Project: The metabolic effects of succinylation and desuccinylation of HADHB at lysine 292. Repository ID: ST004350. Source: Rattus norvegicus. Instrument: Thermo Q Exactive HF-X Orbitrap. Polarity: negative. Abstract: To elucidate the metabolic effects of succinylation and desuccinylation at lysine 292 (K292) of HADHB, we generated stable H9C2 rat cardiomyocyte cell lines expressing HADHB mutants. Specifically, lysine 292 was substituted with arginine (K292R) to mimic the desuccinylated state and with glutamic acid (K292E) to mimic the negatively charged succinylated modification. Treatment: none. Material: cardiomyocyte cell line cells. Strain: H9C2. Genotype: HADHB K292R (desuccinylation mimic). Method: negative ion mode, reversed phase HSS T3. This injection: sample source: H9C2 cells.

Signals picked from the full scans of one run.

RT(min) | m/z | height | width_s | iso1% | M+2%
1.20 | 687.925 | 1.1e6 | 4 | - | -
1.20 | 454.801 | 1.1e6 | 8 | - | -
1.21 | 235.107 | 3.8e6 | 6 | - | -
1.21 | 195.089 | 3.3e6 | 14 | - | -
1.21 | 272.842 | 2.0e6 | 17 | - | -
1.21 | 308.099 | 1.9e6 | 8 | - | -
1.21 | 392.800 | 1.6e6 | 10 | - | -
1.21 | 390.803 | 1.6e6 | 12 | - | -
1.21 | 131.084 | 1.4e6 | 7 | - | -
1.21 | 321.122 | 1.3e6 | 10 | - | -
1.21 | 443.019 | 1.2e6 | 8 | - | -
1.21 | 88.987 | 9.0e5 | 38 | - | -
1.22 | 164.835 | 2.3e6 | 19 | - | -
1.22 | 257.090 | 2.2e6 | 13 | - | -
1.22 | 190.071 | 2.0e6 | 5 | - | -
1.22 | 290.208 | 1.9e6 | 4 | - | -
1.22 | 396.842 | 1.5e6 | 16 | - | -
1.22 | 345.964 | 1.1e6 | 12 | - | -
1.24 | 267.073 | 2.7e6 | 5 | - | -
1.24 | 190.042 | 1.6e6 | 11 | - | -
1.24 | 283.162 | 1.6e6 | 5 | - | -
1.24 | 242.100 | 1.3e6 | 5 | - | -
1.24 | 328.803 | 1.0e6 | 16 | - | -
1.24 | 250.860 | 1.0e6 | 9 | - | -
1.24 | 643.955 | 9.2e5 | 8 | - | -
1.24 | 97.958 | 7.6e5 | 10 | - | -
1.25 | 188.045 | 5.8e6 | 13 | - | -
1.25 | 130.050 | 3.9e6 | 16 | - | -
1.25 | 263.043 | 1.3e6 | 9 | - | -
1.25 | 318.060 | 1.2e6 | 8 | - | -
1.25 | 303.033 | 1.2e6 | 5 | - | -
1.25 | 330.800 | 1.2e6 | 16 | - | -
1.25 | 380.060 | 1.0e6 | 4 | - | -
1.25 | 332.798 | 9.4e5 | 10 | - | -
1.25 | 239.061 | 9.0e5 | 11 | - | -
1.26 | 208.983 | 1.8e6 | 7 | - | -
1.26 | 106.504 | 6.8e5 | 9 | - | -
1.27 | 448.004 | 2.7e6 | 27 | - | -
1.27 | 633.129 | 2.5e6 | 8 | - | -
1.27 | 362.051 | 1.1e6 | 5 | - | -
1.27 | 655.106 | 9.6e5 | 5 | - | -
1.27 | 168.990 | 9.1e5 | 19 | - | -
1.29 | 588.074 | 1.1e6 | 10 | - | -
1.29 | 101.019 | 7.7e5 | 5 | - | -
1.29 | 347.058 | 7.6e5 | 5 | - | -
1.29 | 165.018 | 5.9e5 | 17 | - | -
1.29 | 123.008 | 5.3e5 | 5 | - | -
1.30 | 146.982 | 2.2e6 | 9 | - | -
1.30 | 171.027 | 2.2e6 | 8 | - | -
1.30 | 424.976 | 1.5e6 | 38 | - | -
1.30 | 327.935 | 1.3e6 | 13 | - | -
1.30 | 240.484 | 9.0e5 | 5 | - | -
1.30 | 148.979 | 6.5e5 | 6 | - | -
1.31 | 289.009 | 4.6e6 | 15 | - | -
1.31 | 579.024 | 2.9e6 | 12 | - | -
1.31 | 300.026 | 2.1e6 | 3 | - | -
1.31 | 315.003 | 9.6e5 | 11 | - | -
1.31 | 174.022 | 9.1e5 | 11 | - | -
1.31 | 401.016 | 8.6e5 | 4 | - | -
1.31 | 628.055 | 8.4e5 | 19 | - | -
1.31 | 332.049 | 7.6e5 | 10 | - | -
1.31 | 205.035 | 7.0e5 | 4 | - | -
1.32 | 282.083 | 3.0e6 | 9 | - | -
1.32 | 643.114 | 1.1e6 | 8 | - | -
1.32 | 362.102 | 1.1e6 | 10 | - | -
1.32 | 130.075 | 9.6e5 | 7 | - | -
1.32 | 115.058 | 9.3e5 | 18 | - | -
1.32 | 141.009 | 7.6e5 | 5 | - | -
1.32 | 155.070 | 7.5e5 | 16 | - | -
1.32 | 279.232 | 5.9e5 | 13 | - | -
1.32 | 122.032 | 4.6e5 | 4 | - | -
1.34 | 218.103 | 5.6e6 | 15 | - | -
1.34 | 250.047 | 4.7e6 | 13 | - | -
1.34 | 212.089 | 4.7e6 | 8 | - | -
1.34 | 290.207 | 8.3e5 | 5 | - | -
1.34 | 243.966 | 7.0e5 | 10 | - | -
1.34 | 236.978 | 6.2e5 | 7 | - | -
1.34 | 187.108 | 6.0e5 | 7 | - | -
1.34 | 601.005 | 5.9e5 | 7 | - | -
1.34 | 117.013 | 4.8e5 | 4 | - | -
1.34 | 199.097 | 4.7e5 | 6 | - | -
1.35 | 288.008 | 2.8e6 | 5 | - | -
1.35 | 110.023 | 8.5e5 | 17 | - | -
1.35 | 185.043 | 8.2e5 | 11 | - | -
1.35 | 297.944 | 7.7e5 | 6 | - | -
1.35 | 370.006 | 7.0e5 | 7 | - | -
1.35 | 184.061 | 6.7e5 | 5 | - | -
1.36 | 224.108 | 2.9e6 | 7 | - | -
1.36 | 242.079 | 9.6e5 | 24 | - | -
1.36 | 99.019 | 7.4e5 | 6 | - | -
1.36 | 162.108 | 7.1e5 | 4 | - | -
1.37 | 219.133 | 2.6e6 | 13 | - | -
1.37 | 219.077 | 2.2e6 | 5 | - | -
1.37 | 197.086 | 7.9e5 | 7 | - | -
1.37 | 177.040 | 7.1e5 | 10 | - | -
1.37 | 295.049 | 6.9e5 | 17 | - | -
1.37 | 108.044 | 6.7e5 | 49 | - | -
1.37 | 160.998 | 6.0e5 | 4 | - | -
1.37 | 219.106 | 5.5e5 | 10 | - | -
1.37 | 136.039 | 5.0e5 | 4 | - | -
1.37 | 358.861 | 4.8e5 | 6 | - | -
1.39 | 259.021 | 6.2e5 | 19 | - | -
1.39 | 97.219 | 5.8e5 | 5 | - | -
1.40 | 144.065 | 1.3e6 | 13 | - | -
1.40 | 209.060 | 1.2e6 | 9 | - | -
1.40 | 192.033 | 9.6e5 | 15 | - | -
1.40 | 618.922 | 7.6e5 | 24 | - | -
1.40 | 236.866 | 7.5e5 | 23 | - | -
1.40 | 97.040 | 5.6e5 | 5 | - | -
1.40 | 121.038 | 5.3e5 | 19 | - | -
1.41 | 576.906 | 1.2e6 | 31 | - | -
1.41 | 256.876 | 6.6e5 | 16 | - | -
1.41 | 283.068 | 6.0e5 | 9 | - | -
1.41 | 352.860 | 4.8e5 | 6 | - | -
1.41 | 79.956 | 4.5e5 | 4 | - | -
1.41 | 248.862 | 4.3e5 | 6 | - | -
1.42 | 159.029 | 1.5e6 | 37 | - | -
1.42 | 178.962 | 1.4e6 | 18 | - | -
1.42 | 654.270 | 7.3e5 | 5 | - | -
1.42 | 318.512 | 5.6e5 | 5 | - | -
1.42 | 139.039 | 4.5e5 | 20 | - | -
1.44 | 234.868 | 1.1e6 | 28 | - | -
1.44 | 195.810 | 1.1e6 | 18 | - | -
1.44 | 280.035 | 5.8e5 | 7 | - | -
1.44 | 297.242 | 5.7e5 | 7 | - | -
1.44 | 282.251 | 5.1e5 | 10 | - | -
1.44 | 162.048 | 4.7e5 | 13 | - | -
1.44 | 387.027 | 4.7e5 | 7 | - | -
1.45 | 305.022 | 1.5e6 | 19 | - | -
1.45 | 524.929 | 7.7e5 | 9 | - | -
1.45 | 280.980 | 6.1e5 | 15 | - | -
1.45 | 174.946 | 6.0e5 | 13 | - | -
1.45 | 536.785 | 5.1e5 | 10 | - | -
1.45 | 380.934 | 4.8e5 | 6 | - | -
1.45 | 208.113 | 4.3e5 | 4 | - | -
1.45 | 218.035 | 4.2e5 | 9 | - | -
1.46 | 198.975 | 6.6e5 | 19 | - | -
1.46 | 143.020 | 5.1e5 | 10 | - | -
1.46 | 354.827 | 5.0e5 | 15 | - | -
1.46 | 158.126 | 4.9e5 | 11 | - | -
1.46 | 155.865 | 4.3e5 | 13 | - | -
1.47 | 260.976 | 2.2e6 | 16 | - | -
1.47 | 160.043 | 1.7e6 | 10 | - | -
1.47 | 282.958 | 1.5e6 | 11 | - | -
1.47 | 485.092 | 1.1e6 | 8 | - | -
1.47 | 197.807 | 1.1e6 | 20 | - | -
1.47 | 258.913 | 1.1e6 | 16 | - | -
1.47 | 213.016 | 5.4e5 | 6 | - | -
1.47 | 656.874 | 4.9e5 | 7 | - | -
1.47 | 136.033 | 4.6e5 | 7 | - | -
1.49 | 236.931 | 1.5e6 | 16 | - | -
1.49 | 316.421 | 1.1e6 | 25 | - | -
1.49 | 423.092 | 7.6e5 | 8 | - | -
1.49 | 169.061 | 7.3e5 | 15 | - | -
1.49 | 108.901 | 6.3e5 | 16 | - | -
1.49 | 271.446 | 6.1e5 | 10 | - | -
1.49 | 208.930 | 5.8e5 | 16 | - | -
1.49 | 309.457 | 5.2e5 | 11 | - | -
1.49 | 126.030 | 5.1e5 | 7 | - | -
1.49 | 87.011 | 4.8e5 | 17 | - | -
1.50 | 203.048 | 1.7e6 | 9 | - | -
1.50 | 364.067 | 1.7e6 | 7 | - | -
1.50 | 463.112 | 1.6e6 | 9 | - | -
1.50 | 266.089 | 1.4e6 | 9 | - | -
1.50 | 401.111 | 1.3e6 | 9 | - | -
1.50 | 172.998 | 7.9e5 | 13 | - | -
1.50 | 613.144 | 5.9e5 | 13 | - | -
1.50 | 113.060 | 5.5e5 | 19 | - | -
1.50 | 292.923 | 5.3e5 | 5 | - | -
1.50 | 111.044 | 5.0e5 | 4 | - | -
1.50 | 97.219 | 4.6e5 | 4 | - | -
1.50 | 213.185 | 4.4e5 | 6 | - | -
1.50 | 200.945 | 4.4e5 | 6 | - | -
1.51 | 376.118 | 1.8e6 | 16 | 24 | -
1.51 | 197.042 | 1.3e6 | 15 | - | -
1.51 | 94.029 | 6.0e5 | 54 | - | -
1.51 | 141.029 | 5.6e5 | 11 | - | -
1.52 | 118.968 | 2.7e6 | 28 | - | -
1.52 | 87.044 | 1.7e6 | 16 | - | -
1.52 | 132.867 | 8.2e5 | 25 | - | -
1.52 | 216.087 | 5.2e5 | 12 | - | -
1.52 | 588.074 | 5.2e5 | 10 | - | -
1.54 | 298.930 | 1.4e6 | 17 | - | -
1.54 | 303.034 | 9.3e5 | 11 | - | -
1.54 | 443.019 | 9.1e5 | 16 | - | -
1.54 | 169.013 | 7.9e5 | 14 | - | -
1.55 | 305.068 | 2.6e6 | 12 | - | -
1.55 | 238.928 | 4.6e5 | 7 | - | -
1.55 | 208.114 | 4.6e5 | 7 | - | -
1.55 | 179.975 | 4.2e5 | 6 | - | -
1.56 | 151.042 | 2.9e6 | 9 | - | -
1.56 | 364.960 | 6.1e5 | 10 | - | -
1.56 | 199.019 | 5.6e5 | 16 | - | -
1.56 | 177.040 | 5.4e5 | 5 | - | -
1.56 | 137.072 | 5.2e5 | 7 | - | -
1.57 | 253.032 | 5.2e5 | 12 | - | -
1.57 | 91.028 | 4.8e5 | 13 | - | -
1.57 | 401.016 | 4.3e5 | 7 | - | -
1.57 | 232.901 | 4.2e5 | 5 | - | -
1.58 | 240.484 | 7.9e5 | 13 | - | -
1.58 | 144.029 | 6.6e5 | 37 | - | -
1.58 | 621.974 | 5.7e5 | 7 | - | -
1.58 | 149.023 | 5.1e5 | 8 | - | -
1.60 | 196.894 | 5.9e5 | 13 | - | -
1.60 | 100.039 | 5.2e5 | 13 | - | -
1.60 | 243.966 | 4.2e5 | 6 | - | -
1.61 | 86.024 | 1.3e6 | 14 | - | -
1.61 | 113.034 | 1.2e6 | 13 | - | -
1.61 | 85.003 | 1.2e6 | 23 | - | -
1.61 | 633.121 | 8.2e5 | 12 | - | -
1.61 | 99.019 | 7.3e5 | 4 | - | -
1.61 | 463.997 | 4.9e5 | 6 | - | -
1.61 | 126.019 | 4.4e5 | 6 | - | -
1.62 | 88.003 | 1.2e6 | 98 | - | -
1.62 | 154.050 | 5.5e5 | 16 | - | -
1.62 | 225.062 | 5.1e5 | 7 | - | -
1.62 | 152.001 | 4.9e5 | 8 | - | -
1.64 | 89.995 | 1.2e6 | 11 | - | -
1.64 | 82.029 | 6.8e5 | 11 | - | -
1.64 | 158.045 | 4.1e5 | 5 | - | -
1.65 | 102.019 | 1.5e6 | 51 | - | -
1.65 | 392.119 | 6.9e5 | 16 | - | -
1.67 | 114.019 | 1.6e6 | 42 | - | -
1.67 | 147.065 | 7.6e5 | 32 | - | -
1.67 | 173.044 | 4.7e5 | 4 | - | -
1.68 | 131.034 | 3.2e6 | 66 | - | -
1.68 | 148.048 | 1.1e6 | 9 | - | -
1.68 | 300.003 | 8.9e5 | 10 | - | -
1.68 | 263.051 | 8.1e5 | 9 | - | -
1.68 | 119.038 | 7.2e5 | 7 | - | -
1.68 | 377.033 | 6.5e5 | 7 | - | -
1.68 | 388.014 | 5.0e5 | 11 | - | -
1.70 | 341.989 | 2.9e6 | 12 | - | -
1.70 | 410.080 | 6.6e5 | 16 | - | -
1.70 | 122.031 | 6.4e5 | 39 | - | -
1.70 | 483.981 | 6.1e5 | 16 | - | -
1.70 | 154.061 | 4.9e5 | 33 | - | -
1.70 | 136.034 | 4.2e5 | 6 | - | -
1.71 | 180.066 | 4.1e6 | 10 | - | -
1.71 | 113.023 | 3.2e6 | 289 | - | -
1.71 | 75.008 | 2.6e6 | 31 | - | -
1.71 | 116.034 | 2.4e6 | 144 | - | -
1.71 | 196.060 | 1.5e6 | 12 | - | -
1.71 | 411.088 | 8.3e5 | 6 | - | -
1.71 | 349.972 | 8.3e5 | 9 | - | -
1.71 | 198.076 | 7.2e5 | 15 | - | -
1.71 | 150.885 | 7.2e5 | 16 | - | -
1.71 | 170.045 | 6.5e5 | 36 | - | -
1.71 | 461.948 | 6.4e5 | 7 | - | -
1.71 | 190.026 | 5.7e5 | 8 | - | -
1.71 | 94.980 | 4.8e5 | 13 | - | -
1.72 | 214.071 | 2.2e6 | 9 | - | -
1.72 | 328.078 | 1.8e6 | 16 | - | -
1.72 | 433.136 | 1.5e6 | 9 | - | -
1.72 | 723.975 | 1.4e6 | 9 | - | -
1.72 | 238.003 | 7.0e5 | 5 | - | -
1.72 | 249.049 | 6.6e5 | 5 | - | -
1.72 | 695.021 | 6.6e5 | 8 | - | -
1.72 | 431.168 | 5.5e5 | 6 | - | -
1.72 | 158.938 | 5.4e5 | 11 | - | -
1.73 | 200.047 | 4.2e6 | 8 | - | -
1.73 | 409.090 | 2.5e6 | 7 | - | -
1.73 | 329.149 | 2.5e6 | 6 | - | -
1.73 | 471.089 | 2.3e6 | 7 | - | -
1.73 | 276.085 | 1.3e6 | 10 | - | -
1.73 | 202.045 | 1.2e6 | 10 | - | -
1.73 | 343.986 | 1.2e6 | 10 | - | -
1.73 | 184.061 | 8.6e5 | 53 | - | -
1.73 | 378.134 | 7.3e5 | 11 | - | -
1.73 | 529.046 | 7.3e5 | 6 | - | -
1.73 | 126.030 | 6.2e5 | 12 | - | -
1.73 | 156.931 | 5.7e5 | 16 | - | -
1.73 | 119.049 | 5.6e5 | 6 | - | -
1.73 | 700.950 | 5.1e5 | 5 | - | -
1.73 | 158.126 | 4.3e5 | 8 | - | -
1.75 | 538.190 | 1.6e6 | 4 | - | -
1.75 | 361.485 | 1.4e6 | 10 | - | -
1.75 | 304.032 | 1.1e6 | 18 | - | -
1.75 | 399.946 | 6.8e5 | 7 | - | -
1.75 | 160.892 | 6.0e5 | 48 | - | -
1.76 | 293.054 | 1.5e6 | 7 | - | -
1.76 | 366.032 | 1.4e6 | 19 | - | -
1.76 | 279.989 | 1.2e6 | 13 | - | -
1.76 | 633.129 | 7.5e5 | 11 | - | -
1.76 | 281.985 | 7.5e5 | 10 | - | -
1.76 | 118.065 | 6.8e5 | 6 | - | -
1.76 | 181.070 | 6.2e5 | 12 | - | -
1.76 | 136.039 | 5.6e5 | 23 | - | -
1.76 | 109.028 | 5.3e5 | 4 | - | -
1.76 | 467.050 | 4.6e5 | 9 | - | -
1.76 | 236.865 | 4.5e5 | 24 | - | -
1.76 | 155.034 | 4.5e5 | 10 | - | -
1.76 | 160.061 | 4.4e5 | 5 | - | -
1.77 | 125.035 | 1.6e6 | 20 | - | -
1.77 | 289.945 | 8.1e5 | 14 | - | -
1.77 | 163.075 | 4.4e5 | 18 | - | -
1.78 | 386.036 | 6.2e5 | 12 | - | -
1.80 | 277.060 | 1.3e6 | 8 | - | -
1.80 | 241.082 | 8.6e5 | 5 | - | -
1.80 | 295.050 | 8.0e5 | 11 | - | -
1.81 | 283.954 | 9.8e5 | 56 | - | -
1.81 | 545.980 | 6.4e5 | 4 | - | -
1.81 | 364.959 | 5.0e5 | 8 | - | -
1.81 | 567.960 | 4.4e5 | 9 | - | -
1.82 | 147.011 | 2.0e6 | 14 | - | -
1.82 | 576.914 | 1.0e6 | 9 | - | -
1.82 | 97.029 | 7.4e5 | 34 | - | -
1.82 | 197.042 | 6.8e5 | 5 | - | -
1.82 | 108.901 | 5.0e5 | 25 | - | -
1.83 | 100.039 | 4.6e5 | 8 | - | -
1.83 | 156.915 | 4.3e5 | 7 | - | -
1.85 | 558.901 | 1.8e6 | 58 | - | -
1.85 | 236.931 | 9.4e5 | 21 | - | -
1.85 | 119.038 | 8.0e5 | 10 | - | -
1.85 | 280.979 | 6.6e5 | 23 | - | -
1.85 | 140.034 | 6.1e5 | 44 | - | -
1.85 | 136.098 | 4.8e5 | 8 | - | -
1.86 | 308.957 | 2.7e6 | 93 | - | -
1.86 | 99.008 | 1.9e6 | 88 | - | -
1.86 | 111.044 | 4.8e5 | 13 | - | -
1.86 | 225.062 | 4.7e5 | 7 | - | -
1.86 | 148.979 | 4.2e5 | 7 | - | -
1.87 | 96.976 | 1.6e6 | 34 | - | -
1.87 | 567.917 | 1.6e6 | 33 | - | -
1.87 | 549.953 | 6.9e5 | 38 | - | -
1.87 | 127.014 | 6.4e5 | 18 | - | -
1.87 | 175.014 | 6.2e5 | 11 | - | -
1.88 | 260.976 | 1.8e6 | 23 | - | -
1.88 | 199.058 | 1.1e6 | 10 | - | -
1.88 | 298.931 | 7.5e5 | 26 | - | -
1.88 | 88.042 | 5.0e5 | 8 | - | -
1.88 | 130.058 | 4.8e5 | 6 | - | -
1.88 | 160.061 | 4.7e5 | 8 | - | -
1.88 | 289.511 | 4.2e5 | 7 | - | -
1.88 | 594.876 | 4.2e5 | 8 | - | -
1.90 | 265.094 | 2.4e6 | 6 | - | -
1.90 | 576.906 | 1.1e6 | 18 | - | -
1.90 | 258.913 | 8.4e5 | 20 | - | -
1.90 | 463.997 | 5.4e5 | 7 | - | -
1.90 | 420.144 | 4.5e5 | 4 | - | -
1.90 | 126.030 | 4.2e5 | 4 | - | -
1.91 | 142.019 | 2.7e6 | 54 | - | -
1.91 | 394.073 | 2.0e6 | 11 | - | -
1.91 | 305.022 | 1.8e6 | 22 | - | -
1.91 | 197.807 | 6.9e5 | 8 | - | -
1.91 | 301.069 | 5.4e5 | 3 | - | -
1.91 | 195.810 | 4.4e5 | 8 | - | -
1.92 | 618.922 | 9.4e5 | 26 | - | -
1.92 | 307.079 | 5.6e5 | 11 | - | -
1.92 | 377.032 | 5.2e5 | 14 | - | -
1.93 | 109.040 | 3.9e6 | 3 | - | -
1.93 | 106.040 | 3.0e6 | 4 | - | -
1.93 | 95.024 | 1.5e6 | 22 | - | -
1.93 | 96.008 | 1.3e6 | 4 | - | -
1.93 | 137.034 | 1.2e6 | 58 | - | -
1.93 | 144.102 | 1.1e6 | 10 | - | -
1.93 | 100.003 | 9.5e5 | 12 | - | -
1.93 | 121.039 | 8.0e5 | 25 | - | -
1.93 | 154.086 | 7.7e5 | 13 | - | -
1.95 | 327.935 | 9.4e5 | 23 | - | -
1.95 | 355.083 | 6.6e5 | 13 | - | -
1.95 | 284.453 | 6.3e5 | 12 | - | -
1.95 | 172.142 | 5.8e5 | 12 | - | -
1.95 | 213.149 | 5.1e5 | 8 | - | -
1.95 | 126.018 | 4.8e5 | 19 | - | -
1.96 | 215.982 | 1.5e6 | 38 | - | -
1.96 | 495.102 | 9.7e5 | 10 | - | -
1.96 | 232.064 | 6.3e5 | 29 | - | -
1.96 | 322.088 | 6.1e5 | 7 | - | -
1.96 | 217.028 | 5.0e5 | 20 | - | -
1.96 | 259.130 | 4.6e5 | 8 | - | -
1.97 | 339.064 | 1.0e6 | 6 | - | -
1.97 | 137.072 | 9.1e5 | 15 | - | -
1.97 | 240.083 | 8.5e5 | 12 | - | -
1.98 | 309.458 | 7.7e5 | 23 | - | -
1.98 | 353.004 | 5.7e5 | 26 | - | -
1.98 | 458.178 | 5.1e5 | 3 | - | -
1.98 | 387.026 | 5.0e5 | 11 | - | -
1.98 | 136.033 | 4.6e5 | 16 | - | -
1.98 | 184.885 | 4.1e5 | 5 | - | -
2.00 | 686.138 | 2.8e6 | 9 | 25 | -
2.00 | 405.164 | 1.4e6 | 5 | - | -
2.00 | 352.064 | 1.1e6 | 11 | - | -
2.00 | 303.082 | 7.4e5 | 13 | - | -
2.00 | 625.948 | 6.3e5 | 4 | - | -
2.00 | 388.501 | 6.0e5 | 8 | - | -
2.00 | 245.114 | 5.8e5 | 13 | - | -
2.00 | 507.991 | 5.8e5 | 26 | - | -
2.00 | 517.154 | 5.7e5 | 5 | - | -
2.00 | 336.016 | 5.6e5 | 4 | - | -
2.01 | 283.454 | 4.8e6 | 31 | - | -
2.01 | 437.213 | 3.3e6 | 6 | 20 | -
2.01 | 527.970 | 2.6e6 | 57 | 22 | -
2.01 | 458.020 | 1.7e6 | 8 | - | -
2.01 | 342.566 | 1.2e6 | 10 | 36 | -
2.01 | 382.109 | 1.2e6 | 5 | - | -
2.01 | 436.038 | 1.1e6 | 8 | - | -
2.01 | 269.211 | 8.6e5 | 168 | - | -
2.01 | 398.017 | 8.6e5 | 7 | - | -
2.01 | 330.116 | 7.9e5 | 8 | - | -
